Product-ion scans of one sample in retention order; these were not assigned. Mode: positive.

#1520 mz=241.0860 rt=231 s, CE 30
[178.0563] 375 / [177.9806] 770 / [177.0436] 421 / [176.9830] 2026 / [176.0227] 492 / [175.9853] 1526 / [161.0659] 497 / [160.0454] 1748 / [158.9724] 1418 / [158.0127] 1931 / [157.9751] 667 / [153.9664] 384 / [150.0414] 211 / [142.0354] 451 / [140.0019] 1604 / [134.9964] 1510 / [119.0193] 390 / [116.9862] 4370 / [114.9831] 485 / [103.0758] 592 / [102.1281] 257 / [102.0920] 215 / [101.0088] 280 / [99.9791] 246 / [98.9759] 10000 / [89.0604] 295 / [59.0499] 289

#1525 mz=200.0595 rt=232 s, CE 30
[197.2011] 812 / [177.9801] 3003 / [176.9830] 10000 / [176.0228] 372 / [175.9853] 6987 / [160.0451] 879 / [159.9702] 689 / [158.9726] 4866 / [158.0125] 640 / [157.9746] 1780 / [153.9672] 2900 / [152.9695] 887 / [142.0346] 428 / [135.9564] 2625 / [134.9968] 1683 / [134.9586] 513 / [133.9907] 823 / [132.9933] 1793 / [131.9955] 2159 / [119.0193] 431 / [118.9675] 1840 / [117.9696] 392 / [116.9860] 5068 / [116.9724] 3806 / [114.9830] 4985 / [98.9758] 9146 / [74.0973] 390 / [73.9569] 610

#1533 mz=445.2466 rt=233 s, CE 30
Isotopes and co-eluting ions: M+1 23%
[412.3737] 476 / [404.0145] 439 / [388.9600] 444 / [331.1302] 683 / [149.0228] 412 / [107.1435] 360 / [92.0761] 677 / [59.0612] 10000

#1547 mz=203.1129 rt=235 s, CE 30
[201.1597] 1169 / [181.9780] 1256 / [179.9782] 1965 / [178.0562] 1722 / [177.9806] 8535 / [176.9830] 7656 / [160.0453] 4514 / [159.9702] 2634 / [158.9727] 3640 / [154.9649] 1126 / [153.9670] 3330 / [149.0234] 3345 / [142.0348] 2369 / [141.1021] 1407 / [137.0300] 1572 / [135.9566] 2444 / [134.9962] 1879 / [133.9908] 1935 / [132.9932] 1530 / [120.9650] 1106 / [119.0190] 4517 / [118.9674] 7563 / [116.9860] 6001 / [114.9829] 4683 / [102.9690] 1320 / [101.0090] 1193 / [98.9759] 10000 / [57.0708] 1060

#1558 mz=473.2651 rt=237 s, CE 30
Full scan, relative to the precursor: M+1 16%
[460.5220] 2234 / [204.8390] 2086 / [184.7784] 2086 / [180.1813] 2297 / [89.0601] 2817 / [59.0612] 10000 / [53.0259] 1517

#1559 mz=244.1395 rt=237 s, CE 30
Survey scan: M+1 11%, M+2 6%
[179.0767] 2734 / [177.9812] 1526 / [176.9830] 1409 / [163.0636] 1301 / [161.0658] 6411 / [160.0452] 3809 / [158.9722] 1284 / [158.0121] 1106 / [149.1458] 934 / [144.0325] 1296 / [142.0350] 4568 / [137.0290] 1138 / [134.9962] 1594 / [128.9532] 1111 / [121.0166] 2098 / [119.0192] 6245 / [118.9672] 1083 / [116.9861] 3948 / [109.1009] 1433 / [101.0090] 3052 / [98.9758] 10000 / [83.0862] 899

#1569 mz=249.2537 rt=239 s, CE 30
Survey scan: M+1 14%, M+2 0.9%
[133.1416] 817 / [132.1383] 10000 / [119.1264] 281 / [118.1229] 3625 / [90.0919] 266 / [86.0970] 151 / [76.0763] 123 / [72.0816] 220

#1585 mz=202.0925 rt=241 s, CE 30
[186.9113] 545 / [179.9778] 661 / [177.9802] 3499 / [176.9830] 10000 / [175.9846] 2251 / [171.9779] 482 / [160.0450] 1348 / [159.9704] 964 / [158.9722] 4028 / [158.0130] 596 / [157.9746] 598 / [153.9669] 3779 / [149.0234] 567 / [135.9563] 2881 / [134.9966] 1534 / [133.9908] 1190 / [132.9934] 1669 / [131.9953] 939 / [120.9653] 509 / [119.0190] 1815 / [118.9677] 2629 / [117.9701] 625 / [116.9861] 5059 / [116.9727] 1804 / [114.9829] 5518 / [100.0760] 546 / [98.9758] 9707 / [73.9569] 733

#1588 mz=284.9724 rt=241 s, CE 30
[247.8844] 7085 / [247.2762] 6318 / [195.0971] 5767 / [174.8021] 6582 / [164.9298] 7915 / [126.0873] 5977 / [106.1231] 5669 / [104.9925] 6284 / [65.9621] 4736 / [61.9570] 4502 / [59.0613] 10000

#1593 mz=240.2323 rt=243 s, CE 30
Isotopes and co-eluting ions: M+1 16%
[240.2317] 1812 / [177.9806] 1008 / [177.0430] 472 / [176.9827] 2482 / [176.0230] 364 / [175.9850] 1844 / [160.0456] 1102 / [159.0322] 272 / [158.9723] 2112 / [158.0485] 320 / [158.0125] 2046 / [157.9752] 569 / [153.9674] 470 / [142.0351] 370 / [140.0020] 1376 / [135.9569] 434 / [135.0331] 565 / [134.9965] 1044 / [131.9957] 365 / [116.9861] 5181 / [114.9829] 754 / [103.0757] 744 / [102.1280] 250 / [99.9791] 353 / [98.9758] 10000 / [89.0602] 461 / [81.0706] 255 / [59.0501] 408

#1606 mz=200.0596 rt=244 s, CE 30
[198.1849] 386 / [197.2013] 1072 / [177.9802] 3113 / [176.9830] 10000 / [175.9852] 5762 / [160.0450] 1006 / [159.9707] 565 / [158.9724] 4722 / [158.0119] 385 / [157.9747] 1587 / [153.9670] 3169 / [152.9690] 787 / [139.9882] 436 / [135.9565] 2815 / [134.9970] 1393 / [134.9586] 650 / [133.9909] 872 / [132.9931] 1666 / [131.9955] 1146 / [119.0194] 462 / [118.9679] 1256 / [117.9700] 612 / [116.9861] 4492 / [116.9725] 3550 / [114.9830] 5283 / [98.9758] 9453 / [74.0971] 522 / [73.9570] 486

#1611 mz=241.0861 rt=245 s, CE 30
[178.0571] 291 / [177.9811] 755 / [177.0435] 534 / [176.9833] 2271 / [176.0227] 447 / [175.9853] 1935 / [161.0658] 493 / [160.0455] 1637 / [158.9724] 1357 / [158.0125] 2325 / [157.9745] 577 / [153.9675] 274 / [142.0348] 596 / [140.0019] 1661 / [135.9567] 329 / [134.9962] 1616 / [119.0193] 428 / [118.9679] 262 / [117.0220] 258 / [116.9862] 4788 / [114.9833] 570 / [111.9608] 267 / [103.0757] 651 / [102.1282] 378 / [101.0087] 301 / [98.9759] 10000 / [81.0707] 267 / [59.0500] 345

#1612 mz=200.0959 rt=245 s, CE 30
[197.2014] 555 / [177.9800] 3262 / [176.9830] 10000 / [176.0231] 553 / [175.9852] 6274 / [160.0450] 880 / [159.9699] 957 / [158.9725] 5151 / [158.0125] 629 / [157.9746] 1920 / [154.9645] 429 / [153.9670] 3167 / [152.9691] 777 / [141.1019] 437 / [135.9568] 2598 / [134.9967] 1434 / [134.9586] 531 / [133.9908] 927 / [132.9933] 1483 / [131.9956] 2428 / [118.9675] 1888 / [116.9860] 4707 / [116.9725] 3765 / [114.9830] 5151 / [102.0916] 447 / [100.0762] 611 / [98.9758] 9893 / [73.9568] 592

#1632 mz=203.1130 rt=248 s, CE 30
[201.1593] 1591 / [181.9786] 1070 / [179.9780] 1274 / [178.0566] 1226 / [177.9804] 9790 / [176.9830] 9058 / [164.9300] 2661 / [163.9685] 1199 / [160.0454] 3381 / [159.9700] 1489 / [158.9722] 2576 / [153.9668] 2815 / [149.0232] 6074 / [142.0350] 2871 / [141.1021] 1233 / [137.0291] 1583 / [135.9563] 1680 / [134.9968] 1260 / [133.9908] 2698 / [132.9931] 1404 / [119.0191] 2803 / [118.9676] 6646 / [116.9861] 4453 / [114.9829] 3174 / [102.9687] 1129 / [101.0088] 1054 / [98.9759] 10000 / [57.0708] 1356

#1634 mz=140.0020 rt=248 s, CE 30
[138.1277] 334 / [138.0914] 165 / [124.1121] 402 / [117.9701] 167 / [116.9721] 389 / [113.0964] 269 / [102.1284] 105 / [101.0969] 226 / [100.1126] 138 / [98.9759] 181 / [98.0969] 146 / [96.0814] 120 / [86.0972] 374 / [85.0850] 102 / [84.0814] 2751 / [83.0861] 214 / [82.0659] 157 / [73.0849] 144 / [72.0816] 3904 / [72.0452] 111 / [70.0659] 864 / [67.0550] 239 / [59.0694] 342 / [58.0660] 10000 / [57.0708] 844 / [56.0504] 1613 / [55.0551] 284

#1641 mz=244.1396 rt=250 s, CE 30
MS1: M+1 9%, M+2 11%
[186.9119] 1149 / [179.0762] 2198 / [178.0559] 1195 / [177.9805] 2031 / [176.9821] 1213 / [162.0669] 1692 / [162.0424] 1091 / [161.0659] 5327 / [160.0455] 4885 / [158.9719] 1050 / [158.0131] 1226 / [144.0323] 1144 / [142.0353] 5596 / [134.9959] 1486 / [128.9538] 1077 / [121.0168] 977 / [119.0192] 7266 / [116.9860] 4172 / [102.9685] 1101 / [101.1206] 869 / [101.0089] 2461 / [98.9758] 10000 / [98.8939] 917 / [82.9458] 829 / [81.0013] 777 / [67.9085] 841

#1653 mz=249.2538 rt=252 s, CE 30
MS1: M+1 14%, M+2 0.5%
[146.1544] 106 / [133.1420] 811 / [132.1384] 10000 / [119.1265] 321 / [118.1229] 3723 / [90.0918] 253 / [86.0969] 154 / [72.0815] 148

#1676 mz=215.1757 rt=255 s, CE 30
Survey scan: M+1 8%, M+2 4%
[215.1754] 9170 / [194.9939] 9834 / [193.9964] 2256 / [193.0033] 1697 / [176.9824] 6104 / [175.9855] 8076 / [158.9720] 1718 / [158.0123] 2242 / [157.9750] 1863 / [155.9949] 2312 / [155.1179] 4851 / [152.9831] 2500 / [152.9692] 1466 / [134.9735] 2140 / [133.9746] 3718 / [131.9952] 1678 / [128.0006] 2676 / [125.9849] 2294 / [116.9860] 3162 / [116.9721] 4094 / [114.0915] 4099 / [98.9759] 10000 / [93.0804] 1566

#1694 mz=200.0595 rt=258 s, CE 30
[197.2013] 741 / [179.9781] 484 / [177.9801] 2710 / [176.9830] 10000 / [175.9852] 5376 / [160.0458] 1063 / [159.9706] 586 / [158.9724] 4551 / [158.0125] 763 / [157.9748] 1780 / [153.9670] 3306 / [152.9692] 637 / [141.1021] 523 / [135.9565] 2690 / [134.9966] 1826 / [134.9591] 442 / [133.9909] 823 / [132.9930] 1179 / [131.9954] 1538 / [119.0192] 422 / [118.9677] 1779 / [116.9861] 4336 / [116.9724] 2930 / [114.9829] 4712 / [100.0759] 475 / [98.9759] 9121 / [74.0973] 468 / [73.9570] 558

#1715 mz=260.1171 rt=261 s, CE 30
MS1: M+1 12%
[178.0560] 324 / [177.9811] 486 / [177.0434] 993 / [176.9829] 2480 / [176.0229] 723 / [175.9854] 795 / [164.9301] 375 / [160.0459] 1239 / [159.0337] 282 / [159.0070] 267 / [158.9723] 1841 / [158.0124] 1686 / [153.9667] 615 / [141.0170] 297 / [140.0018] 1014 / [135.9566] 635 / [134.9965] 1375 / [132.1378] 616 / [117.0229] 490 / [116.9862] 4407 / [114.9830] 500 / [104.9928] 587 / [99.9792] 410 / [98.9759] 10000 / [89.8930] 264

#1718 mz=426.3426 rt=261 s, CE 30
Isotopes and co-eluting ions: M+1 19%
[279.3163] 4106 / [241.0784] 3733 / [117.0373] 4587 / [108.0131] 3740 / [89.0602] 10000 / [88.1121] 4844 / [59.0612] 9238 / [56.9267] 2986 / [55.9722] 3999 / [52.9465] 2947 / [50.9587] 3496

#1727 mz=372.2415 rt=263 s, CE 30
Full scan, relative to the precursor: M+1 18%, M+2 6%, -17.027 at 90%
[278.9139] 4358 / [277.2408] 4170 / [205.9396] 4663 / [160.2044] 4556 / [129.0547] 9326 / [128.9140] 4468 / [111.0445] 7031 / [107.0707] 10000 / [71.0861] 5215 / [67.8806] 3809 / [59.0614] 6016

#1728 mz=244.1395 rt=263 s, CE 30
[187.1497] 895 / [179.0765] 1879 / [177.9810] 1569 / [176.9830] 1342 / [162.0432] 941 / [161.0658] 4509 / [160.0456] 4561 / [159.9690] 974 / [158.0123] 1666 / [150.9016] 900 / [142.0348] 4072 / [137.0293] 1685 / [134.9962] 1304 / [121.0171] 937 / [120.0200] 1310 / [119.0190] 7217 / [116.9860] 4707 / [114.0927] 826 / [111.0297] 856 / [102.9687] 1348 / [101.0088] 2377 / [98.9759] 10000 / [95.0859] 1237 / [73.0009] 735

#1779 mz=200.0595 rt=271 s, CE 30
[197.2013] 1053 / [177.9804] 2942 / [176.9829] 10000 / [176.0222] 406 / [175.9852] 6680 / [160.0452] 925 / [159.9696] 917 / [158.9723] 3796 / [158.0128] 622 / [157.9745] 1366 / [153.9669] 2852 / [152.9693] 566 / [141.1020] 417 / [135.9566] 2913 / [134.9967] 1454 / [134.9585] 460 / [133.9908] 713 / [132.9929] 1288 / [131.9954] 1541 / [118.9675] 1790 / [117.9699] 423 / [116.9861] 4834 / [116.9724] 3357 / [114.9829] 4377 / [100.0763] 442 / [98.9758] 9629 / [74.0972] 597 / [71.0864] 398

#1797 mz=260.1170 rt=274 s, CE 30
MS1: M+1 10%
[195.9886] 303 / [195.8533] 282 / [195.0537] 315 / [194.9937] 884 / [178.0564] 387 / [177.9798] 541 / [177.0428] 1110 / [176.9826] 2815 / [176.0225] 1047 / [175.9849] 867 / [164.9299] 482 / [160.0455] 1376 / [159.0317] 312 / [158.9722] 1642 / [158.0123] 2474 / [157.9750] 312 / [153.9654] 396 / [142.0351] 369 / [140.0018] 1198 / [135.9564] 649 / [135.0335] 438 / [134.9961] 1526 / [132.9932] 368 / [132.1385] 743 / [117.0232] 389 / [116.9863] 4978 / [114.9831] 654 / [98.9758] 10000

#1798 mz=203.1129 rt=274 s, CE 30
[181.9788] 825 / [178.0562] 597 / [177.9803] 4634 / [176.9828] 3955 / [164.9308] 1002 / [161.0664] 639 / [160.0451] 1608 / [159.9734] 610 / [158.9724] 2413 / [153.9670] 1892 / [149.0233] 10000 / [142.0348] 1699 / [141.1022] 536 / [139.9877] 809 / [137.0290] 712 / [135.9568] 1282 / [134.9967] 519 / [133.9906] 1236 / [119.0194] 2050 / [118.9673] 2015 / [116.9863] 3433 / [114.9831] 2179 / [102.0916] 609 / [101.0086] 836 / [98.9819] 627 / [98.9759] 4495 / [92.0787] 510 / [57.0708] 4326

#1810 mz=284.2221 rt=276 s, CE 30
[251.1959] 8154 / [223.8939] 6284 / [215.1567] 5938 / [203.8879] 7607 / [188.8557] 9482 / [165.1510] 6367 / [164.9316] 8291 / [128.9540] 10000 / [104.9928] 9868 / [77.9875] 7139

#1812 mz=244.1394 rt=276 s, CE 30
[204.9388] 1022 / [179.0774] 1813 / [177.9820] 1926 / [176.9832] 1329 / [162.0662] 983 / [161.0656] 4578 / [160.0454] 3215 / [158.9721] 1328 / [158.0123] 1495 / [142.0350] 4153 / [139.1154] 1078 / [137.0298] 1876 / [134.9962] 1342 / [128.9536] 957 / [123.1326] 873 / [119.0190] 5879 / [116.9861] 4746 / [104.9924] 1265 / [102.9689] 1237 / [101.0089] 1964 / [98.9758] 10000

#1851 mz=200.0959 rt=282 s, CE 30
[197.2009] 1754 / [178.0556] 428 / [177.9800] 3091 / [176.9829] 10000 / [175.9851] 6621 / [160.0455] 872 / [159.9703] 660 / [158.9724] 4448 / [158.0124] 675 / [157.9748] 1787 / [153.9669] 3154 / [152.9690] 759 / [141.1019] 721 / [135.9563] 2532 / [134.9964] 1444 / [134.9586] 634 / [133.9906] 865 / [132.9930] 1694 / [131.9955] 2015 / [118.9677] 1669 / [116.9860] 5068 / [116.9723] 4341 / [114.9829] 4780 / [102.0917] 451 / [100.1124] 479 / [100.0763] 518 / [98.9758] 9487 / [73.9568] 555

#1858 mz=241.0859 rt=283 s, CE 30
[178.0562] 467 / [177.9806] 897 / [177.0436] 662 / [176.9832] 2561 / [176.0229] 395 / [175.9849] 1354 / [163.0572] 340 / [161.0646] 317 / [160.0454] 1034 / [159.9697] 280 / [158.9724] 962 / [158.0126] 2175 / [157.9743] 531 / [153.9670] 276 / [142.0354] 406 / [140.0019] 1520 / [135.9565] 334 / [134.9962] 1388 / [119.0190] 297 / [117.0230] 369 / [116.9861] 4780 / [114.9832] 490 / [103.0756] 775 / [102.1280] 446 / [98.9758] 10000 / [92.0760] 523 / [83.0863] 303 / [59.0502] 426

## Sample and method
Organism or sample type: Homo sapiens
Acquired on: Thermo Q Exactive Orbitrap
Genotype: IFITM3 overexpression
Material: cultured cells
Strain: K562
Sample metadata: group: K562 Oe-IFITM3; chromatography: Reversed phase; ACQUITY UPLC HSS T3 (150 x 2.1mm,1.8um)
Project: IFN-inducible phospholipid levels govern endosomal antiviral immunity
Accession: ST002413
